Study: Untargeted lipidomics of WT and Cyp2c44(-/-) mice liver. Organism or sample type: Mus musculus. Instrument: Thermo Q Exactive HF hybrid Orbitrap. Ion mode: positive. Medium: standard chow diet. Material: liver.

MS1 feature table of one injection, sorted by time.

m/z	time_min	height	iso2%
1066.866	8.11	1.5e6	-
317.211	8.11	1.5e6	-
521.434	8.11	1.5e6	-
860.610	8.11	1.4e6	-
302.219	8.11	9.8e5	-
585.487	8.11	9.0e5	-
834.597	8.12	7.1e6	-
766.539	8.12	5.4e6	-
624.519	8.12	4.3e6	-
347.185	8.12	3.4e6	-
1568.065	8.12	2.6e6	-
750.590	8.12	2.5e6	-
553.461	8.12	9.3e5	-
561.560	8.12	9.1e5	-
1594.080	8.13	5.3e6	-
742.539	8.13	4.3e6	-
784.548	8.13	2.8e6	-
1576.033	8.13	2.5e6	-
462.146	8.13	1.4e6	-
512.431	8.13	1.4e6	-
822.524	8.13	1.2e6	-
843.593	8.13	1.1e6	-
1395.042	8.13	9.9e5	-
852.611	8.15	6.6e6	-
201.638	8.15	5.1e6	-
201.644	8.15	4.0e6	-
790.575	8.15	3.9e6	-
606.509	8.15	3.3e6	-
865.574	8.15	2.9e6	-
201.889	8.15	2.6e6	-
882.599	8.15	2.1e6	-
201.895	8.15	2.0e6	-
565.462	8.15	1.5e6	-
828.551	8.15	9.5e5	-
1549.099	8.15	9.1e5	-
859.535	8.16	9.1e6	11
764.560	8.16	2.6e6	-
1486.083	8.16	2.4e6	-
756.934	8.16	1.3e6	-
678.510	8.16	9.1e5	-
1512.096	8.18	7.8e6	46
1586.112	8.18	4.7e6	-
848.581	8.18	4.4e6	-
429.372	8.18	3.6e6	-
625.521	8.18	3.3e6	-
885.551	8.18	2.2e6	-
638.536	8.18	1.8e6	-
1510.079	8.18	1.5e6	-
594.582	8.18	1.5e6	-
569.491	8.18	1.3e6	-
1560.096	8.20	7.5e6	-
824.579	8.20	4.9e6	-
267.210	8.20	4.0e6	-
1518.049	8.20	2.5e6	99
567.477	8.20	1.5e6	-
1344.991	8.20	1.5e6	-
811.563	8.20	1.4e6	-
705.555	8.20	1.4e6	-
814.574	8.20	1.2e6	-
375.253	8.20	1.2e6	-
438.357	8.20	1.1e6	-
1494.052	8.20	1.0e6	-
844.587	8.20	9.8e5	-
1544.062	8.21	3.1e6	-
1371.006	8.21	3.1e6	31
814.539	8.21	2.6e6	-
273.185	8.21	1.9e6	-
602.478	8.21	1.7e6	-
350.232	8.21	9.6e5	-
858.600	8.23	4.0e6	-
783.658	8.23	3.6e6	-
816.592	8.23	3.2e6	-
810.528	8.24	8.6e6	-
1546.079	8.24	4.5e6	-
760.204	8.24	4.2e6	56
1550.114	8.24	4.1e6	-
589.446	8.24	2.4e6	-
834.530	8.24	2.0e6	-
203.179	8.24	1.1e6	-
572.440	8.24	1.0e6	-
207.138	8.24	1.0e6	-
822.600	8.26	9.5e6	-
776.523	8.26	6.7e6	-
704.524	8.26	4.1e6	-
879.582	8.26	1.9e6	-
766.575	8.26	1.8e6	-
1524.096	8.26	1.6e6	-
836.543	8.26	1.3e6	-
575.503	8.26	1.3e6	-
578.478	8.26	1.1e6	-
628.494	8.26	1.0e6	-
632.489	8.26	9.2e5	-
1570.082	8.27	3.9e6	-
1395.004	8.27	2.8e6	43
1574.111	8.27	2.0e6	-
1557.074	8.27	1.5e6	-
208.148	8.27	9.6e5	-
1582.086	8.27	8.8e5	-
806.642	8.29	6.4e6	-
806.685	8.29	3.7e6	-
